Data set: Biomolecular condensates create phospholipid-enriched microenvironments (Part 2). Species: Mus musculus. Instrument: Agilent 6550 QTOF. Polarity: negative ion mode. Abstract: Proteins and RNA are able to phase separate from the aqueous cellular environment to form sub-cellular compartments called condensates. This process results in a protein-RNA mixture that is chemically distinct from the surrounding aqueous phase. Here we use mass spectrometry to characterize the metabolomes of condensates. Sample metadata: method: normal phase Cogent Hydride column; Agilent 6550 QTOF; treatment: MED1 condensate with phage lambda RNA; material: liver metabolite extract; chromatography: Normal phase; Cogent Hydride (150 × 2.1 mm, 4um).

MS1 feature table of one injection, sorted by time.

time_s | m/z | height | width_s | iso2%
128 | 379.005 | 1.5e4 | 64 | -
128 | 416.017 | 1.3e4 | 16 | -
129 | 234.065 | 2.3e4 | 29 | -
129 | 249.581 | 1.8e4 | 17 | -
129 | 270.004 | 1.5e4 | 32 | -
129 | 297.002 | 1.5e4 | 60 | -
129 | 579.020 | 1.4e4 | 22 | -
129 | 301.003 | 1.3e4 | 13 | -
130 | 427.000 | 1.7e4 | 46 | -
130 | 339.199 | 1.7e4 | 27 | -
130 | 323.006 | 1.6e4 | 18 | -
130 | 334.015 | 1.4e4 | 25 | -
130 | 360.005 | 1.3e4 | 18 | -
130 | 283.001 | 1.2e4 | 15 | -
131 | 219.488 | 2.0e4 | 23 | -
131 | 348.004 | 1.4e4 | 34 | -
131 | 407.011 | 1.4e4 | 31 | -
132 | 131.035 | 1.8e4 | 23 | -
132 | 256.236 | 1.3e4 | 16 | -
133 | 213.013 | 3.6e4 | 47 | -
134 | 39.004 | 4.0e4 | 234 | -
134 | 254.989 | 3.7e4 | 21 | -
134 | 282.034 | 2.3e4 | 11 | -
134 | 433.010 | 1.4e4 | 31 | -
134 | 60.017 | 1.4e4 | 7 | -
135 | 146.042 | 1.9e4 | 16 | -
135 | 241.217 | 1.7e4 | 13 | -
135 | 338.009 | 1.4e4 | 20 | -
136 | 143.080 | 1.6e4 | 12 | -
137 | 182.031 | 4.1e4 | 32 | -
137 | 111.019 | 2.9e4 | 12 | -
137 | 158.106 | 2.2e4 | 18 | -
137 | 306.049 | 2.1e4 | 9 | -
137 | 157.123 | 2.0e4 | 21 | -
137 | 503.008 | 1.9e4 | 64 | -
137 | 463.187 | 1.8e4 | 14 | -
137 | 303.083 | 1.7e4 | 4 | -
137 | 213.055 | 1.7e4 | 9 | -
137 | 199.171 | 1.7e4 | 5 | -
137 | 379.252 | 1.6e4 | 21 | -
137 | 361.006 | 1.6e4 | 24 | -
138 | 370.115 | 4.3e4 | 12 | -
138 | 332.174 | 4.2e4 | 22 | -
138 | 241.574 | 2.6e4 | 30 | -
138 | 289.268 | 1.9e4 | 6 | -
138 | 351.221 | 1.8e4 | 30 | -
138 | 123.545 | 1.6e4 | 10 | -
138 | 159.066 | 1.5e4 | 8 | -
139 | 189.040 | 3.9e4 | 17 | -
139 | 458.998 | 2.7e4 | 47 | -
139 | 307.103 | 1.9e4 | 13 | -
139 | 285.997 | 1.6e4 | 19 | -
139 | 339.007 | 1.6e4 | 41 | -
139 | 185.155 | 1.6e4 | 10 | -
139 | 357.006 | 1.5e4 | 39 | -
139 | 300.015 | 1.4e4 | 28 | -
140 | 228.161 | 4.3e4 | 33 | -
140 | 401.106 | 4.1e4 | 9 | -
140 | 94.981 | 2.9e4 | 62 | -
140 | 331.038 | 2.8e4 | 13 | -
140 | 114.031 | 2.7e4 | 11 | -
140 | 343.003 | 2.6e4 | 111 | -
140 | 333.028 | 2.5e4 | 29 | -
140 | 425.013 | 2.4e4 | 22 | -
140 | 143.108 | 2.0e4 | 21 | -
140 | 331.001 | 1.9e4 | 13 | -
140 | 129.092 | 1.4e4 | 9 | -
141 | 184.007 | 3.3e4 | 22 | -
141 | 89.024 | 1.8e4 | 36 | -
141 | 118.928 | 1.8e4 | 38 | -
141 | 290.012 | 1.5e4 | 24 | -
142 | 97.004 | 1.6e4 | 5 | -
144 | 317.042 | 4.2e4 | 21 | -
145 | 114.934 | 3.3e4 | 122 | -
145 | 217.981 | 2.4e4 | 12 | -
145 | 590.150 | 1.8e4 | 6 | -
147 | 417.009 | 2.0e4 | 53 | -
147 | 124.008 | 2.0e4 | 8 | -
148 | 473.029 | 4.1e4 | 14 | -
148 | 238.987 | 1.9e4 | 4 | -
148 | 469.007 | 1.8e4 | 102 | -
150 | 250.954 | 3.0e4 | 14 | -
150 | 289.275 | 2.5e4 | 12 | -
150 | 367.005 | 2.4e4 | 135 | -
152 | 242.990 | 2.7e4 | 69 | -
152 | 307.098 | 2.0e4 | 25 | -
152 | 258.922 | 2.5e4 | 32 | -
153 | 268.994 | 2.0e4 | 59 | -
154 | 289.269 | 2.3e4 | 28 | -
155 | 325.178 | 2.6e4 | 38 | -
156 | 131.035 | 2.6e4 | 13 | -
157 | 146.042 | 3.0e4 | 19 | -
157 | 307.102 | 2.0e4 | 8 | -
157 | 212.980 | 1.8e4 | 6 | -
158 | 123.545 | 2.9e4 | 14 | -
158 | 143.082 | 2.5e4 | 15 | -
158 | 143.108 | 2.4e4 | 9 | -
158 | 159.066 | 2.1e4 | 12 | -
158 | 227.202 | 2.1e4 | 10 | -
158 | 254.994 | 2.1e4 | 19 | -
